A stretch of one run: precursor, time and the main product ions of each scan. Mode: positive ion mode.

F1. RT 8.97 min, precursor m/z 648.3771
strong (>30%): 648.3763
medium (5-30%): 233.1924
weak (<5%): 121.0656 147.0810 165.0909 271.1542 277.2188 363.1772 407.2102 449.2911 493.3186 537.3459 581.3759 582.3854 616.3896 616.8817 625.3994 626.4045

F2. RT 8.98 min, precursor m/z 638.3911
strong (>30%): 638.3901
weak (<5%): 121.0652 165.0916 233.1928 234.1951 242.8499 277.2157 407.2068 451.2341 625.3997 626.4078 635.4248 636.1404

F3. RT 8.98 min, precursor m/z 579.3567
strong (>30%): 579.3577
medium (5-30%): 277.2234
weak (<5%): 121.0655 133.0879 184.8868 233.1923 234.1942 507.2984 558.4868 559.4680

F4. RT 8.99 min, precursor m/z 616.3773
strong (>30%): 616.3760
medium (5-30%): 540.0103
weak (<5%): 121.0660 133.0890 147.0835 165.0922 233.1944 277.2187 337.2410 393.9753 407.2044 413.9763 415.9752 455.9948 475.9941 477.9977 558.0283 581.3783

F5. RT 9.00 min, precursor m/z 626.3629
strong (>30%): 626.3632
medium (5-30%): 623.0392 624.0392
weak (<5%): 121.0660 147.0801 233.1929 277.2185 407.2075 449.2923 493.3203 537.3484 538.3504 541.0155 581.3730 582.3764 594.3828 594.8748 622.0382

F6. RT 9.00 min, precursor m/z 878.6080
strong (>30%): 878.6083
weak (<5%): 254.2152 255.2209 298.2411 857.6320 858.6401

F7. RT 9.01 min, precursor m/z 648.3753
strong (>30%): 648.3770
medium (5-30%): 277.2197
weak (<5%): 121.0672 133.0859 147.0830 149.0938 233.1944 266.2871 308.3106 407.2119 449.3002 493.3141 537.3467 581.3642 616.3895 616.8832 625.4088 626.4087

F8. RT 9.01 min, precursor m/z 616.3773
strong (>30%): 616.3777
medium (5-30%): 540.0097 558.0265
weak (<5%): 121.0654 233.1932 269.9379 277.2229 331.9647 349.9603 363.1825 393.9747 413.9788 415.9800 455.9926 476.0061 477.9956 581.3733 607.3801

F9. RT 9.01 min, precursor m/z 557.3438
strong (>30%): 557.3437
medium (5-30%): 233.1934
weak (<5%): 121.0660 277.2187 554.3943

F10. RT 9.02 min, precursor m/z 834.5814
strong (>30%): 834.5815
weak (<5%): 254.2136

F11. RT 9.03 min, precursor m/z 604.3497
strong (>30%): 604.3490
weak (<5%): 121.0637 149.0988 233.1927 234.1972 277.2200 449.2938 475.3031 493.3215 494.3258 519.3415 537.3469 538.3545 563.3605 572.3605 572.8713 581.3768 582.3789

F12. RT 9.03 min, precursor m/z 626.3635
strong (>30%): 623.0399 626.3637
medium (5-30%): 541.0176 624.0414
weak (<5%): 121.0665 233.1919 394.9795 449.2994 456.9922 477.0033 477.9959 478.9927 493.3235 537.3430 559.0274 581.3719 594.8662 622.0284

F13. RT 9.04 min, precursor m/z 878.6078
strong (>30%): 878.6072
weak (<5%): 254.2128 255.2146 858.6379

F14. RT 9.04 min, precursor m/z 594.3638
strong (>30%): 594.3631
weak (<5%): 95.0868 121.1012 163.1461 233.1938 277.2186 407.2128 451.2274 559.4736 581.3651

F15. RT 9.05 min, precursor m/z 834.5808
strong (>30%): 834.5812
weak (<5%): 254.2132 255.2183

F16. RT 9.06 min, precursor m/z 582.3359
strong (>30%): 582.3365
medium (5-30%): 537.3456
weak (<5%): 121.0675 165.0923 233.1919 234.1935 271.1556 277.2207 449.2960 451.2403 475.3075 493.3209 494.3238 519.3318 538.3508 539.3506 563.3713 579.3540

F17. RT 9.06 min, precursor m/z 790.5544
strong (>30%): 790.5543
weak (<5%): 254.2137 255.2182

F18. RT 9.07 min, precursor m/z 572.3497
strong (>30%): 572.3492
medium (5-30%): 164.9231
weak (<5%): 89.0618 121.0656 121.1040 165.0890 171.1045 175.1461 177.1133 277.2155 291.2383 407.2041 441.3779 459.3913 537.3511 557.4650

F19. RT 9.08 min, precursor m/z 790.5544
strong (>30%): 790.5549
weak (<5%): 254.2157 255.2164

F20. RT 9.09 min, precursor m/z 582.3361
strong (>30%): 582.3362
medium (5-30%): 537.3490
weak (<5%): 87.0443 142.9403 287.1511 397.3792 405.2574 449.2945 493.3130 519.3378 550.3447 558.0283

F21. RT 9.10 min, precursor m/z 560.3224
strong (>30%): 560.3221
medium (5-30%): 537.3470
weak (<5%): 91.0556 97.1009 121.0671 133.0848 184.8911 233.1920 234.1960 277.2214 405.2631 431.2823 449.2916 493.3143 519.3318 538.3478 557.4586

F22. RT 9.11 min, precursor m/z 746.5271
strong (>30%): 746.5276
weak (<5%): 493.3210

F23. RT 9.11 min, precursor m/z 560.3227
strong (>30%): 560.3212
medium (5-30%): 233.1945 449.2975 493.3241 537.3466
weak (<5%): 147.0794 149.1348 282.1641 543.4867

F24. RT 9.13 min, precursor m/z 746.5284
strong (>30%): 746.5279
weak (<5%): 254.2136

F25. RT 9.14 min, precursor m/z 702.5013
strong (>30%): 702.5010
weak (<5%): 702.3807

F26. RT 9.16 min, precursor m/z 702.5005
strong (>30%): 702.5007
weak (<5%): 449.2935

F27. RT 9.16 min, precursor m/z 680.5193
strong (>30%): 254.2144 498.3495 536.5451
medium (5-30%): 142.9383 233.1890 255.2172 277.2161 298.2404 299.2384 386.2320 499.3564 537.5550 538.5284 677.5436 680.5208
weak (<5%): 387.2284 500.3597 568.3870

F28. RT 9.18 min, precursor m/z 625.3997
strong (>30%): 622.0365
medium (5-30%): 540.0124 623.0398 625.3997
weak (<5%): 393.9763 455.9916 475.9990 477.9950 541.0181 558.0238

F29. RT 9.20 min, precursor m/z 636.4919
strong (>30%): 254.2143 454.3195
medium (5-30%): 164.9240 216.9229 233.1871 255.2182 298.2410 299.2498 342.1945 455.3237 494.4868 524.3633 525.3635 634.1530

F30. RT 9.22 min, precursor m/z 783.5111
strong (>30%): 783.5110
medium (5-30%): 522.5346
weak (<5%): 164.9208 267.2932 309.3106 310.3263 464.2952 523.5272 524.5189 697.4252 713.4508 780.5341 780.6453 781.5726

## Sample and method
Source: Homo sapiens
Mass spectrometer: maXis
Preparation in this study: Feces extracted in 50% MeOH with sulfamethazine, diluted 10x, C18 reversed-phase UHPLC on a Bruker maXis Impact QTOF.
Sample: material: feces; extract: 50% methanol; method: C18 RP-UHPLC, Bruker maXis Impact; treatment: with buffer; clinical group: HIV infection with opioid and methamphetamine addiction
Dataset: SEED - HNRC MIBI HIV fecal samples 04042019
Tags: CMI, SEED, HIV, fecal, Human
